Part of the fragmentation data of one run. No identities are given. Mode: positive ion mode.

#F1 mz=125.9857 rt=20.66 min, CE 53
strong (>30%): 50.0318 54.2832 55.7956 57.4058 62.8622 64.5147 80.1799 85.1695 90.6184 111.5538

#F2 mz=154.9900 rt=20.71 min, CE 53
strong (>30%): 57.9009 111.0918 114.0914

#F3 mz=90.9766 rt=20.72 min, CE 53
strong (>30%): 56.0642 57.9001 61.0698 73.0843 83.0166

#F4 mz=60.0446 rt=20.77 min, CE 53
strong (>30%): 60.0561
medium (5-30%): 60.0449 60.0812

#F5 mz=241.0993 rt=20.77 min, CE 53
strong (>30%): 127.0128 128.0159
medium (5-30%): 50.0100 54.0365 56.9654 241.1002

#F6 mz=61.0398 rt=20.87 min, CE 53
strong (>30%): 61.0401
weak (<5%): 51.1972 56.0478 57.5750

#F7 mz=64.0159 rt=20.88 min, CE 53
strong (>30%): 50.4838 52.8130 56.4677 64.0186

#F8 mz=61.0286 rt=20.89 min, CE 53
strong (>30%): 61.0290
medium (5-30%): 50.3766 55.5910

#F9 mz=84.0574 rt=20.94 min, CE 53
strong (>30%): 56.0501
medium (5-30%): 60.8452

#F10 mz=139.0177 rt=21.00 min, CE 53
strong (>30%): 53.4556 56.9653 90.6944 125.4165

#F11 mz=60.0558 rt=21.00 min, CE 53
strong (>30%): 60.0561
medium (5-30%): 60.0449 60.0812

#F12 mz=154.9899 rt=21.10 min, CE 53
strong (>30%): 64.0792 111.0921 114.0916

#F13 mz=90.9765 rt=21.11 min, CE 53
strong (>30%): 62.4570 63.1053 73.0844

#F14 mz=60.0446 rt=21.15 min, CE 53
strong (>30%): 60.0561
medium (5-30%): 60.0449 60.0813

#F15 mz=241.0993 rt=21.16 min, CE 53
strong (>30%): 127.0127 128.0162 241.1010
medium (5-30%): 57.9351 97.1280 166.0318 194.7698

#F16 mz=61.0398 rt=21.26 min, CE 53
strong (>30%): 61.0401
weak (<5%): 50.8867 56.5997

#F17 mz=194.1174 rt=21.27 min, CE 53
strong (>30%): 107.0495 135.0445 194.1182
medium (5-30%): 58.0654 70.9579

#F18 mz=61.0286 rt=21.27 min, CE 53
strong (>30%): 61.0401
medium (5-30%): 61.0289
weak (<5%): 61.0847

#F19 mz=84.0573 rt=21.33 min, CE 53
strong (>30%): 51.4568 51.8455 56.0500 61.2722 61.8532

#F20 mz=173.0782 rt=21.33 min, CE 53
strong (>30%): 54.0454 56.0611 86.0967 117.9580 143.1432 173.0789

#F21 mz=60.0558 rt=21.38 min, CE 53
strong (>30%): 60.0561
medium (5-30%): 60.0449 60.0813

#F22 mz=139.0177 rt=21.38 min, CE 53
strong (>30%): 56.9163 59.0607 69.9155 92.1106

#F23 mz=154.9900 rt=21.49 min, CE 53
strong (>30%): 72.9374 82.0551 85.9319 114.0918

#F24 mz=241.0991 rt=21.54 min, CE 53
strong (>30%): 127.0127 128.0166
medium (5-30%): 70.0880 129.0658 182.0636 188.0591 241.1012

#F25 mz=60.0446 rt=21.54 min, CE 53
strong (>30%): 60.0561
medium (5-30%): 60.0449 60.0813

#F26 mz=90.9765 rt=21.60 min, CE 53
strong (>30%): 53.4603 53.9535 64.5009 76.8352 83.6703

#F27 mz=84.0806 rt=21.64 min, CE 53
strong (>30%): 56.0499 84.0812

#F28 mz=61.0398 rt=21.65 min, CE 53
strong (>30%): 61.0401
weak (<5%): 52.6816 52.9501 54.4015 55.2903

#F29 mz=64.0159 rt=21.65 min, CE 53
strong (>30%): 54.1700 54.4935 56.7250 64.0186

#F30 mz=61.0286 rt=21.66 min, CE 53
strong (>30%): 55.9441

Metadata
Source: Rattus norvegicus
Mass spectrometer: Thermo Q Exactive Orbitrap
Study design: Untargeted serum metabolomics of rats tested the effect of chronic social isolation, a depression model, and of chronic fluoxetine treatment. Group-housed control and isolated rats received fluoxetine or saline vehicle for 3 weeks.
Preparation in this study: Serum (100 µL) extracted with cold methanol/acetone/acetonitrile (1:1:1), dried, reconstituted in methanol/acetonitrile; ZIC-HILIC LC-HRMS on Q Exactive Orbitrap, data-dependent MS2, Compound Discoverer.
This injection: treatment: fluoxetine; dose: 15 mg/kg/day; health: control (group housed); time: 3 weeks treatment; material: serum
Project: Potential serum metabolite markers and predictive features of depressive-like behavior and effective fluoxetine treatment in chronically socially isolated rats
